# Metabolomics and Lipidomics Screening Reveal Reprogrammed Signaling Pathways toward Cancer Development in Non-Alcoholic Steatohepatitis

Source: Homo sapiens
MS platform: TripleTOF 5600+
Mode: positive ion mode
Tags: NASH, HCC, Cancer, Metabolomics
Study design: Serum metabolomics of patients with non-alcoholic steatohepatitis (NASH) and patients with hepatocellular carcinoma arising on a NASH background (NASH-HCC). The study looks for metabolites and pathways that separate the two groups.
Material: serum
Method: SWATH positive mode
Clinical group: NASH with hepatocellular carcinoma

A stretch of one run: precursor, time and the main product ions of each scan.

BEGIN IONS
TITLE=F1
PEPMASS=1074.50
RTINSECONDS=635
1053.5873 719
1054.5613 999
1055.0621 844
1055.5415 699
1056.3972 339
1057.0532 327
1059.4435 421
1065.3524 300
1065.5378 589
1066.5416 340
1068.8114 559
1070.4354 404
1072.5094 737
1072.7543 778
END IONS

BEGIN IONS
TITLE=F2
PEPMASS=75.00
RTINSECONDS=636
53.0021 323
53.0387 65
54.0107 32
58.0276 60
58.0635 64
59.0486 999
60.0447 91
60.0797 34
61.0309 177
69.0454 199
70.0649 126
72.0457 56
72.0817 61
73.0646 47
END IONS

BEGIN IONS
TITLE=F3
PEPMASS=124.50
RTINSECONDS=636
58.0653 999
59.0508 142
59.0722 173
65.0390 263
72.0805 103
73.0651 168
77.0393 116
81.0668 115
91.0541 93
114.0907 87
117.0755 101
118.0866 859
121.0289 184
122.0960 109
END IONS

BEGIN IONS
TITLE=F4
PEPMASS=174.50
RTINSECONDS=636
73.0662 305
84.9603 312
89.0664 288
115.0534 308
128.0616 430
130.0610 335
133.0642 376
135.0435 823
135.0975 385
149.0239 881
149.1141 304
162.1127 999
163.0390 277
171.1473 317
END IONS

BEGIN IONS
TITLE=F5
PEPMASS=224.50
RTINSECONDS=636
73.0624 206
91.0528 272
93.0686 292
121.0654 205
149.0220 999
159.0667 432
165.0573 435
171.1021 288
173.0840 306
205.1592 912
207.1657 341
209.1986 220
217.1050 287
220.1850 459
END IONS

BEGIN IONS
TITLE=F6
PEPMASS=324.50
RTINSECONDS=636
85.0275 281
174.0910 122
215.1216 201
216.1007 110
231.1130 109
241.0965 168
251.1261 141
255.1141 158
283.1061 266
287.1410 102
301.1202 255
310.2027 999
311.2077 290
315.1344 326
END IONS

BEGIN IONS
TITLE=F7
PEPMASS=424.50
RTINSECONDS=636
89.0589 672
133.0856 668
149.0201 653
221.0839 676
341.0195 658
402.2738 999
405.1826 877
409.0589 632
409.1792 944
409.2278 718
415.2674 581
416.3160 781
418.1520 600
419.1631 799
END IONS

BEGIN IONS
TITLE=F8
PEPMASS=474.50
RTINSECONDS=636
133.0857 281
147.0642 283
221.0844 286
341.0180 940
342.0177 329
369.1185 365
429.0858 740
431.0875 273
445.1194 999
446.1227 299
447.1177 396
459.1690 353
461.1849 233
462.1524 304
END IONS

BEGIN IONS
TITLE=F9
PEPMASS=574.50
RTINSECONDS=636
343.1672 999
344.1714 323
466.2345 180
467.2350 126
551.2419 61
553.3144 52
560.3251 53
563.2466 70
564.3712 54
565.2635 102
566.3204 61
569.2673 77
570.3041 89
571.3083 105
END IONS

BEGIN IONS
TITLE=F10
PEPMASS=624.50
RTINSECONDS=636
355.0708 600
356.0714 218
381.1232 323
607.2733 278
609.2869 557
610.1877 904
611.1843 448
611.2968 201
612.1807 390
613.1826 197
613.3021 999
614.3081 567
615.3080 276
619.4893 258
END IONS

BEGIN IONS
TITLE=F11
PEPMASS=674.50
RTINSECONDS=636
429.0897 436
651.2521 975
651.3470 505
653.2660 756
655.3268 582
657.3422 914
660.2841 528
662.3859 498
665.2797 565
665.3307 421
667.2446 708
669.3074 999
671.3367 488
672.3895 801
END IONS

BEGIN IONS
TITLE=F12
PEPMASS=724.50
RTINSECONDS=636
371.1047 474
608.1390 607
700.3529 566
701.3929 693
705.2794 749
707.3387 491
708.3700 533
711.3480 999
713.3596 520
714.3588 451
717.3503 618
719.3448 453
721.3492 440
722.4154 550
END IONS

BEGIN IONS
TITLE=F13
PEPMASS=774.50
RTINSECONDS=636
752.4592 726
753.4490 685
757.3643 999
758.2225 864
758.4047 512
759.2357 419
760.2155 636
762.4250 539
763.3961 771
766.1581 679
766.4691 461
767.3551 408
768.1736 407
771.3953 531
END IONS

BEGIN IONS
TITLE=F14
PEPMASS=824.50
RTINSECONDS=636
801.3933 999
802.3721 493
807.3633 474
808.3850 495
809.4008 410
812.3778 400
812.5109 389
813.3009 507
815.3932 399
816.4095 444
817.4201 987
818.4200 412
819.4500 499
821.3459 663
END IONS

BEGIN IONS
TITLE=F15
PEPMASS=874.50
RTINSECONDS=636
849.4432 229
850.7117 251
851.3497 223
852.4934 235
854.2072 223
856.5471 395
858.9427 242
859.4293 449
860.5223 224
861.4513 999
862.4541 693
863.4691 278
868.2013 285
868.6898 332
END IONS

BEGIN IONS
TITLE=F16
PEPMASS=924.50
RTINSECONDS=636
901.5580 191
902.1635 169
904.9598 186
905.3707 210
905.4683 999
906.4824 414
907.4560 289
913.3567 156
914.1852 165
915.7825 236
916.5527 156
920.4576 202
921.5109 507
922.5241 233
END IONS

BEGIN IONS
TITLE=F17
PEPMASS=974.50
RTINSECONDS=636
955.3850 226
959.3863 209
963.5145 216
964.1423 216
965.5193 999
966.5411 488
967.5293 350
968.5765 227
969.5486 205
971.5927 189
972.2063 200
972.3193 234
972.5432 228
972.7781 233
END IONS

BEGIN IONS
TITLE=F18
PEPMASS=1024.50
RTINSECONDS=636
999.8123 235
1004.3987 163
1009.3743 158
1009.5552 999
1010.1532 181
1010.5529 795
1011.5863 236
1012.5375 309
1013.5709 259
1014.8212 163
1015.8651 158
1019.3945 186
1020.1339 175
1021.4828 164
END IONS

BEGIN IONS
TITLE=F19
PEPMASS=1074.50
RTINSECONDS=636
1051.4363 483
1053.5770 750
1054.5571 999
1055.0320 998
1055.5490 627
1060.6302 423
1061.5859 505
1064.4373 476
1065.6018 423
1068.0382 475
1068.5009 445
1069.3551 569
1072.4951 839
1072.7483 508
END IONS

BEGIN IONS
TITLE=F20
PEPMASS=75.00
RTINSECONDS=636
53.0026 58
53.0346 63
55.0186 39
55.0530 74
59.0506 999
60.0430 49
60.0572 68
60.0797 109
61.0390 255
62.0363 31
63.0224 74
65.0382 97
69.0445 224
72.0795 96
END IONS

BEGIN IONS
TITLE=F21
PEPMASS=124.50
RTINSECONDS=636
55.0547 68
58.0643 623
59.0487 220
59.0722 225
65.0378 72
72.0820 112
73.0648 183
77.0397 62
91.0516 72
118.0860 999
119.0891 73
121.0264 98
121.0854 63
122.0943 66
END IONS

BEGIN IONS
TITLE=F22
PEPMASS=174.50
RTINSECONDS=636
55.0534 217
73.0662 280
77.0382 214
84.9604 303
107.0861 214
133.0652 344
135.0447 572
136.0463 276
149.0236 789
157.0986 273
161.0516 238
162.1103 999
163.0383 373
171.1485 541
END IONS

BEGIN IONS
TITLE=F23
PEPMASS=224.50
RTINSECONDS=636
73.0646 282
91.0537 245
149.0232 846
165.0535 206
171.0985 215
173.0819 222
177.0520 196
178.1270 197
191.1161 303
205.1568 999
209.1954 195
217.1054 329
220.1816 407
222.1053 339
END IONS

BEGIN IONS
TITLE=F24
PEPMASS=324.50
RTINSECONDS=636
85.0279 235
215.1211 169
216.1050 118
241.0960 107
251.1254 127
255.1099 126
283.1093 194
287.1348 105
301.1182 306
302.1206 99
303.1678 99
310.2020 999
311.2057 249
315.1349 260
END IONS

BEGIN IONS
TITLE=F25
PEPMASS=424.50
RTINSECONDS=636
112.8935 578
133.0855 999
177.1123 486
295.1023 544
299.1397 653
402.2728 500
405.1977 570
407.1822 436
409.1804 738
411.2479 493
412.2361 560
415.2545 713
419.1717 552
419.2236 441
END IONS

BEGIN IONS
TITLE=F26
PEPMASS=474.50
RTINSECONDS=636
133.0853 255
147.0651 265
207.0335 320
221.0849 374
341.0193 999
342.0128 251
343.0188 238
369.1240 335
429.0909 709
445.1184 916
446.1232 462
447.1130 324
453.2095 370
459.1841 327
END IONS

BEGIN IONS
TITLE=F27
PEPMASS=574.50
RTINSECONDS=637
343.1666 999
344.1702 267
466.2336 115
467.2385 164
551.2455 80
553.2643 55
560.3282 46
561.2415 62
563.2606 59
565.2637 80
566.2859 77
567.2487 53
570.3114 99
571.3165 77
END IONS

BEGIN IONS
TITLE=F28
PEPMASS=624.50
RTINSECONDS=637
355.0685 482
356.0668 182
381.1195 243
604.3530 181
609.2861 406
610.1835 786
611.1826 516
612.1765 380
613.1867 190
613.2997 999
614.2997 420
615.3163 217
617.4645 326
619.4763 291
END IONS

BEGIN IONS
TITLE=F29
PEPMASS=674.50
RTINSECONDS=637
133.0825 590
629.2630 556
651.2545 999
652.2623 552
659.2842 497
659.3583 468
661.3283 585
665.2681 543
667.2313 499
668.2933 586
669.2437 528
669.3124 647
671.3078 764
672.3733 795
END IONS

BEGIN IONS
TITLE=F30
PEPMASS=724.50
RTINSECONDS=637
607.1272 428
701.3688 839
702.3682 472
704.3978 462
705.2686 530
707.2836 446
711.3057 520
712.3741 560
713.3410 999
716.4317 604
717.3652 493
719.7189 437
721.3581 749
722.3747 452
END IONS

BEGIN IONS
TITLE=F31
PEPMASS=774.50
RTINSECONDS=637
752.3654 497
752.4429 435
753.4511 348
756.3835 759
757.3632 999
758.2311 651
758.3365 451
759.2495 751
760.2301 814
760.4224 601
766.1301 414
769.3367 390
770.3494 491
771.3502 427
END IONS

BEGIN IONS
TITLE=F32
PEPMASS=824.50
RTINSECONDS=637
795.4960 294
801.3900 697
802.4205 296
803.4702 330
804.4073 410
806.4311 357
808.4908 350
809.3613 332
815.3972 423
816.2988 299
817.4155 999
818.4492 369
819.4161 387
821.3422 538
END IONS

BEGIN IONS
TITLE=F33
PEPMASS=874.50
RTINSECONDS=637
855.3593 229
858.3080 241
860.4211 205
860.5204 290
860.7389 216
861.4344 999
862.4404 337
863.4570 311
866.5097 242
867.5255 211
867.9464 231
868.1968 248
868.4468 312
868.7075 248
END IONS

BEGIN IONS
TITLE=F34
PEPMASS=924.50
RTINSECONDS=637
897.9216 159
900.5961 153
901.7363 182
904.7694 150
905.4739 999
906.4730 231
908.3737 129
914.5457 132
919.4398 151
920.8018 159
921.3445 158
921.5046 522
922.0530 132
922.5217 170
END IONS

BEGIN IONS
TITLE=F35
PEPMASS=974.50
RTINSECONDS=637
954.3604 294
955.5014 277
958.9262 345
960.3751 419
965.5353 999
965.9749 279
966.5411 478
967.3405 378
967.5366 618
969.5771 287
970.1295 345
970.5461 337
970.7075 287
971.5974 363
END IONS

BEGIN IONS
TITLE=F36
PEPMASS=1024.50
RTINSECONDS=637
1004.3860 171
1006.5445 158
1007.5404 159
1009.0999 142
1009.5606 999
1010.5552 611
1011.5705 391
1012.1176 151
1015.6358 126
1015.8748 134
1016.1137 135
1017.9653 165
1021.4802 169
1022.5659 126
END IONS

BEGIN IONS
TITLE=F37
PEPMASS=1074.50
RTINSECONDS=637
1047.6487 448
1053.5830 973
1054.5492 999
1055.0580 877
1055.5464 948
1056.0453 450
1057.5924 461
1057.8289 523
1065.4542 477
1066.0464 428
1066.5400 463
1072.2772 440
1072.4827 490
1072.7495 625
END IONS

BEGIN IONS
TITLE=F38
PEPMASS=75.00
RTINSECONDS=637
51.0197 43
53.0023 150
53.0375 97
55.0551 45
56.0505 64
58.0677 56
58.8699 57
59.0518 999
60.0485 151
60.0800 150
61.0336 161
69.0426 116
70.0661 20
72.0800 31
END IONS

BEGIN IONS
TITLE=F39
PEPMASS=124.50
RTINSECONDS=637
55.0523 74
58.0225 91
58.0638 580
59.0487 243
59.0711 210
65.0376 172
70.0639 119
72.0799 107
73.0630 158
91.0533 123
108.0786 71
118.0837 999
120.0766 106
121.0282 207
END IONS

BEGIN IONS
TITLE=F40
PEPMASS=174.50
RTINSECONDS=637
84.9592 451
91.0518 376
93.0679 351
103.0443 294
105.0690 343
120.0805 456
135.0441 476
135.1085 329
149.0210 999
162.1118 990
163.0344 352
163.1161 304
170.0979 446
171.1476 419
END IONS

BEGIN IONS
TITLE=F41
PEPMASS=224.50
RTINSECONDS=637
73.0663 181
91.0537 195
93.0683 262
149.0251 999
159.0655 238
165.0561 346
171.1023 225
173.0848 204
191.1155 174
205.1601 731
207.1593 242
217.1087 297
220.1843 309
222.1136 186
END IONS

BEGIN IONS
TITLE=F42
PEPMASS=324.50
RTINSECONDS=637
85.0273 345
174.0889 126
215.1209 183
216.1013 178
231.1137 121
241.0962 163
251.1276 138
255.1128 195
283.1086 180
300.2162 146
301.1201 281
310.2019 999
311.2038 258
315.1346 391
END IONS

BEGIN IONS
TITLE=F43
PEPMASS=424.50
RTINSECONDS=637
133.0854 845
177.1158 568
221.0858 848
295.1028 580
403.1913 999
406.1849 726
409.1843 895
410.1489 537
411.1191 767
411.1929 685
413.1679 704
415.2572 883
416.3061 772
419.1723 921
END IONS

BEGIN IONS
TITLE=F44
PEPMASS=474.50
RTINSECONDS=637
133.0860 342
147.0666 348
221.0883 301
341.0185 986
342.0173 314
429.0907 733
445.1204 999
446.1261 336
447.1201 292
453.2080 425
456.2629 267
459.1663 324
461.1762 320
462.1585 330
END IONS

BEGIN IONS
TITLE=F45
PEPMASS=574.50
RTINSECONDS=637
343.1635 999
344.1680 340
345.1672 60
466.2285 207
467.2396 132
551.2334 78
555.2523 63
563.2518 63
565.2586 104
566.3079 54
567.2404 72
569.2856 56
570.3054 78
571.2983 70
END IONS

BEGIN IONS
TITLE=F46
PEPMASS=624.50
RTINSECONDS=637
355.0669 646
381.1190 249
607.2855 195
609.2847 613
610.1803 999
611.1840 868
612.1766 644
613.1767 213
613.2919 700
614.2988 338
615.2887 237
617.4651 280
619.3740 184
619.4861 251
END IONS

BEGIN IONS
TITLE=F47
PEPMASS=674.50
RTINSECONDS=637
133.0856 393
429.0867 508
651.2677 999
652.3995 393
653.2721 424
653.3774 413
654.2853 465
657.3405 711
658.3616 548
660.4103 436
667.2993 490
669.3004 613
671.2809 439
672.3723 728
END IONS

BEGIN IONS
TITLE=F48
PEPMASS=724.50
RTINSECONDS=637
607.1168 552
608.1339 836
609.1312 567
610.1354 686
625.1296 712
704.3576 700
706.4288 594
708.3770 559
711.3069 524
713.3323 981
714.3088 541
715.2930 999
719.4258 547
721.3561 819
END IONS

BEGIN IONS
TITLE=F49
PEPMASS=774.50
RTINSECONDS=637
750.4480 428
752.4575 688
753.3311 614
755.3245 418
756.3799 589
757.3721 999
758.2194 642
759.2122 383
760.2237 556
761.4233 506
764.1220 395
769.3242 385
770.4131 460
771.3698 572
END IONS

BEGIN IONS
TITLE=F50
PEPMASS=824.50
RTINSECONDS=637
801.3927 999
803.3740 418
806.4556 456
810.2936 771
811.3625 351
813.3489 390
813.4896 351
815.3887 469
816.3988 390
817.4150 802
818.4236 549
818.6979 389
821.3568 372
822.3730 569
END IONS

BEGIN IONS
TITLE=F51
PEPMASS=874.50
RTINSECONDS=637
841.5475 335
859.4141 412
860.5246 280
860.7343 301
861.1342 261
861.4421 999
862.4443 301
863.4423 275
865.4243 275
865.7554 299
868.2002 380
868.7044 348
870.5483 256
871.3705 270
END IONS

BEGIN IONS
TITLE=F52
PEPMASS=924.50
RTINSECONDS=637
901.5287 235
902.5478 223
904.9605 300
905.3547 318
905.4625 999
905.5308 292
906.4709 659
907.4370 275
907.4788 236
907.7557 235
914.2186 246
921.4904 782
922.4836 243
922.5640 397
END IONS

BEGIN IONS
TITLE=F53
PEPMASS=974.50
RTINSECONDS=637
950.5912 240
951.4832 341
952.4849 263
957.4216 245
958.5623 348
963.5380 361
964.1075 342
964.6045 271
965.5301 999
966.5272 523
967.3463 283
967.5419 446
968.5753 229
972.3838 242
END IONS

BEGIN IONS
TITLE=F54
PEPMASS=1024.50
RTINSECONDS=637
1001.2191 158
1001.4410 121
1002.6111 121
1005.3831 136
1006.5624 136
1009.5505 999
1010.5674 475
1011.5491 310
1012.5799 148
1013.5384 199
1019.5129 122
1019.8826 152
1020.5031 129
1024.5074 126
END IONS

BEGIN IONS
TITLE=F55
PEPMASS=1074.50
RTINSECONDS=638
1051.1305 210
1052.5201 203
1053.5953 576
1054.5544 999
1055.0293 273
1055.5531 462
1056.5505 272
1057.0594 342
1065.6315 212
1066.0529 287
1066.3993 238
1069.4393 268
1072.5051 289
1072.7692 304
END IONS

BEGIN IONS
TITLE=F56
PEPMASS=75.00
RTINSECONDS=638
53.0013 87
53.0371 111
55.0535 56
56.0483 24
58.0644 47
59.0485 999
60.0781 30
61.0374 110
69.0415 287
70.0664 41
72.0783 97
END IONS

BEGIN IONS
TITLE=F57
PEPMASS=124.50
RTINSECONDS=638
58.0654 832
59.0495 281
59.0732 215
65.0380 170
70.0654 99
72.0844 97
73.0651 207
77.0392 85
91.0571 130
117.0664 87
118.0868 999
120.0814 86
121.0294 95
122.0973 126
END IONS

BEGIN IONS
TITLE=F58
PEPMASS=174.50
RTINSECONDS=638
73.0649 284
84.9596 251
103.0411 289
120.0813 403
130.0697 358
135.0450 694
135.0998 407
149.0243 999
162.1114 792
163.0400 265
163.1183 410
170.0912 355
171.0880 265
171.1497 365
END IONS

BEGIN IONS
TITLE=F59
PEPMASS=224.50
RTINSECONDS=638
91.0543 262
93.0703 284
149.0236 999
159.0682 289
165.0560 398
171.0974 337
173.0813 287
177.1276 291
191.1241 277
205.1615 985
207.1728 371
217.1064 524
219.1783 305
220.1842 469
END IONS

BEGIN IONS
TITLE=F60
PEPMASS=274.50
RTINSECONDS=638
57.0685 22
85.0265 37
121.0275 27
149.0222 999
150.0249 161
205.0855 48
254.1740 51
255.1748 24
270.2779 22
272.1881 23
END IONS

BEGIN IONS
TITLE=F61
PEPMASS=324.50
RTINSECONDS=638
85.0271 444
174.0907 109
190.0841 116
215.1177 237
216.0995 148
231.1107 130
251.1261 209
255.1135 228
283.1070 174
300.2173 228
301.1220 370
310.2006 999
311.2039 176
315.1308 398
END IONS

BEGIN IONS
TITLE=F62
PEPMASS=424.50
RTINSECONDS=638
133.0872 503
185.1202 388
207.0348 353
299.1413 377
371.2357 365
401.1598 514
402.2545 547
403.1776 999
407.1676 427
409.1899 498
413.1328 588
415.2614 409
416.3152 524
419.1711 571
END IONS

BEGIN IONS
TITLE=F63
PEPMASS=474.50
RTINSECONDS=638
89.0595 275
133.0867 372
147.0650 303
221.0860 281
341.0174 999
369.1233 317
429.0898 621
445.1203 895
446.1247 448
447.1198 360
453.2135 432
459.1749 322
460.2451 296
464.2971 308
END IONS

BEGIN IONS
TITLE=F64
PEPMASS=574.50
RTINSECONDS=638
343.1635 999
344.1669 332
466.2334 169
467.2344 202
551.2437 87
553.2841 69
555.2522 54
559.2158 62
560.3065 58
562.2671 53
564.3495 55
565.2568 185
570.3055 87
571.3492 57
END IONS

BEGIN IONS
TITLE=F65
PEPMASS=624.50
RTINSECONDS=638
355.0695 705
356.0699 304
381.1219 260
608.3929 255
609.2883 388
610.1815 999
611.1829 736
612.1809 531
613.1956 285
613.2919 923
614.3021 357
615.2859 344
617.4620 381
619.4848 387
END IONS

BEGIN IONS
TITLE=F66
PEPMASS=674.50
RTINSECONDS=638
341.0245 449
429.0905 534
651.2546 999
653.2863 924
655.3596 462
657.3593 513
658.3682 636
661.3885 452
662.4037 489
663.2737 724
667.2626 442
669.3017 617
671.3260 568
672.3693 569
END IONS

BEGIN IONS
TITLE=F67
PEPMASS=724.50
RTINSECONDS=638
608.1382 920
609.1319 569
625.1385 587
627.1383 504
701.3705 999
702.3865 477
709.3344 524
711.3380 447
712.2954 378
713.3527 805
714.3340 668
716.3990 470
718.4007 380
722.3431 427
END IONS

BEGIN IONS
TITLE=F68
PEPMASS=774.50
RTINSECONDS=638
751.2935 312
753.3423 388
755.3141 504
756.4385 342
757.3669 999
758.2261 637
759.2314 448
759.3621 390
760.2391 599
760.4639 360
764.1297 372
766.1608 575
769.3609 527
771.2776 374
END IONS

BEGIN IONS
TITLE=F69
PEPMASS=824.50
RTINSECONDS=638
801.4108 489
802.4017 740
803.2803 251
805.4461 277
805.9341 267
807.3353 355
808.3103 316
810.3087 372
811.5087 284
812.2846 253
816.3177 270
817.4275 999
821.1213 247
821.3771 255
END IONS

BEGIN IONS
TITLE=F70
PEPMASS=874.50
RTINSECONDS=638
850.8574 280
855.3214 286
856.5301 301
859.4286 345
860.4076 313
861.3325 249
861.4498 999
862.4565 417
863.4523 346
864.4323 302
867.5137 231
868.4886 360
868.6976 218
868.9559 353
END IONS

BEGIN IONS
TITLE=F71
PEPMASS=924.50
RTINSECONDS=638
902.4070 160
903.4344 175
904.4363 130
904.9609 165
905.3576 134
905.4744 999
906.4781 578
907.4988 229
909.7756 133
910.5139 155
911.4014 123
913.7493 154
921.4995 423
922.5088 256
END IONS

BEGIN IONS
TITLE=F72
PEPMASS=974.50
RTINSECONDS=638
951.5197 181
952.5798 165
955.4510 218
958.4988 181
962.5695 171
962.9147 194
965.1519 186
965.5367 999
966.5323 592
967.1385 200
967.5028 266
968.3852 166
968.5759 200
972.5554 210
END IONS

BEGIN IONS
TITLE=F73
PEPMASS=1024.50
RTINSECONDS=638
995.8994 189
1001.5974 176
1002.4632 176
1006.8428 205
1007.5016 271
1009.2839 184
1009.5547 999
1010.5657 859
1011.5592 318
1013.4380 191
1013.6164 191
1017.1334 191
1020.3845 192
1020.6534 207
END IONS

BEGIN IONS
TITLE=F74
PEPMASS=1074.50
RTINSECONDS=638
1053.5894 925
1054.5632 999
1055.0472 264
1055.5758 535
1056.5702 207
1058.0795 195
1061.5647 233
1063.1571 233
1067.9655 191
1069.3146 213
1070.2843 217
1071.9934 233
1072.4948 219
1072.7484 213
END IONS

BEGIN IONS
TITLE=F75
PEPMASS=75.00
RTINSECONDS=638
53.0007 76
53.0360 56
55.0508 33
58.0641 34
58.8645 35
59.0486 999
60.0486 142
60.0802 38
61.0334 124
69.0432 169
70.0656 74
72.0785 70
END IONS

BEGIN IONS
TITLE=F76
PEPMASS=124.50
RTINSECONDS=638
58.0657 999
59.0492 187
59.0731 337
65.0393 302
70.0664 96
72.0817 139
73.0652 171
77.0396 175
93.0542 108
103.0586 99
118.0874 894
119.0919 101
121.0298 108
122.0974 105
END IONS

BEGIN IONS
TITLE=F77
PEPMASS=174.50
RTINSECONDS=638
73.0637 461
81.0704 360
84.9592 296
93.0698 365
105.0693 494
115.0506 329
120.0797 542
133.0646 317
135.0422 781
149.0234 999
152.1447 313
161.0963 296
162.1119 698
171.1478 359
END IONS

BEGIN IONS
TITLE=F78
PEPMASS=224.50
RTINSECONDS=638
73.0646 224
91.0543 213
93.0705 250
111.1157 251
115.0475 217
149.0224 999
155.0809 280
159.0650 351
165.0562 273
171.1017 230
205.1579 986
217.1030 439
220.1814 285
222.1105 272
END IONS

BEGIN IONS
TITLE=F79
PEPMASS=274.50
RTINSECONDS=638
57.0690 50
85.0275 89
88.0745 51
121.0273 55
149.0215 999
150.0255 128
161.0934 42
167.0797 29
197.1087 29
205.0798 62
241.1443 44
254.1777 95
255.1790 46
272.1841 47
END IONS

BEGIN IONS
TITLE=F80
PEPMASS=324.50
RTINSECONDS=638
85.0276 369
174.0914 168
215.1215 201
216.1058 144
241.0982 139
251.1293 152
255.1123 187
269.1291 152
283.1092 241
300.2178 371
301.1194 379
310.2026 999
311.2066 321
315.1344 402
END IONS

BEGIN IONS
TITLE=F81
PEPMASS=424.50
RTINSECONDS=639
133.0863 546
295.1017 431
299.1351 398
341.0305 385
401.1405 341
402.2689 470
403.1745 999
405.1811 536
407.1877 376
409.1825 671
413.2508 380
416.3088 446
417.1687 676
419.1634 371
END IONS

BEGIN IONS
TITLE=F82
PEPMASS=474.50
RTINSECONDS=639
133.0863 294
147.0651 338
221.0832 372
341.0197 885
342.0179 341
343.0156 280
369.1221 309
429.0887 608
445.1227 999
446.1262 346
453.2146 359
459.1745 279
459.2944 280
462.1492 285
END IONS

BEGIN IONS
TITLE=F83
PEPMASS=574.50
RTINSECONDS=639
343.1638 999
344.1693 284
466.2261 162
467.2368 161
468.2386 60
551.2451 63
553.2393 52
553.2949 46
555.2552 99
559.2486 63
563.2649 110
565.2732 92
567.2816 55
570.3050 65
END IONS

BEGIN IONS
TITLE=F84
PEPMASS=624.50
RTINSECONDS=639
355.0686 655
356.0685 283
381.1232 432
609.2877 687
610.1809 972
611.1876 604
611.2885 285
612.1833 460
613.1816 407
613.3064 999
614.3014 402
615.4417 447
617.4704 545
619.4782 559
END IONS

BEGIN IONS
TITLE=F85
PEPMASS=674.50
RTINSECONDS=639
341.0188 550
429.0869 747
430.0865 559
480.2805 543
657.3459 999
661.2767 872
662.3962 509
663.2966 563
664.3364 529
664.4366 512
665.2802 859
669.3344 840
671.2925 735
672.3767 513
END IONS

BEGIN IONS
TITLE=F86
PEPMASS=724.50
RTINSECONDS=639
608.1266 999
609.1281 771
610.1302 450
625.1301 691
626.1301 531
701.3748 979
705.3041 632
707.3400 496
708.3496 414
711.3326 785
713.3294 554
715.2835 485
716.3546 616
717.3679 419
END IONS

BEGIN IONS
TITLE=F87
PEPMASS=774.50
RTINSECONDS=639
755.3370 537
757.3580 999
758.2203 386
759.2373 397
760.3718 283
761.4096 275
764.0990 427
765.1212 365
765.3712 397
766.1484 406
766.3356 438
769.3442 326
769.4017 285
771.3611 358
END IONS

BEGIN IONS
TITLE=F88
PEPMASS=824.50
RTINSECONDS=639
801.4083 752
802.4000 377
805.4669 369
806.4681 307
808.3074 370
810.3764 292
810.5029 324
812.3360 401
812.5134 277
814.3281 277
815.4131 444
816.4985 294
817.4141 999
819.5015 302
END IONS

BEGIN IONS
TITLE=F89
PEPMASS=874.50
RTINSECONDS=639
850.4552 259
850.7054 217
851.3972 210
851.7316 266
853.3743 211
853.9709 221
855.1772 217
856.5394 205
859.4357 305
861.4472 999
862.4462 324
863.4314 324
867.3590 355
868.4545 363
END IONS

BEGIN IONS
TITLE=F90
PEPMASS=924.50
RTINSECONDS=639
901.7986 112
902.9806 147
903.4520 165
904.9807 134
905.4687 999
905.7678 110
906.4849 417
907.2371 107
907.4858 293
912.5564 145
914.4485 110
918.5577 124
921.5026 336
922.4877 156
END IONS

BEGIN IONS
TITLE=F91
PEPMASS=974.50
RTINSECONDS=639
445.2312 212
949.7800 221
950.5353 316
951.5035 332
961.0937 301
962.3944 267
964.3109 245
964.5762 284
965.5342 999
966.5374 772
967.5233 257
968.5244 251
972.2159 212
972.5527 252
END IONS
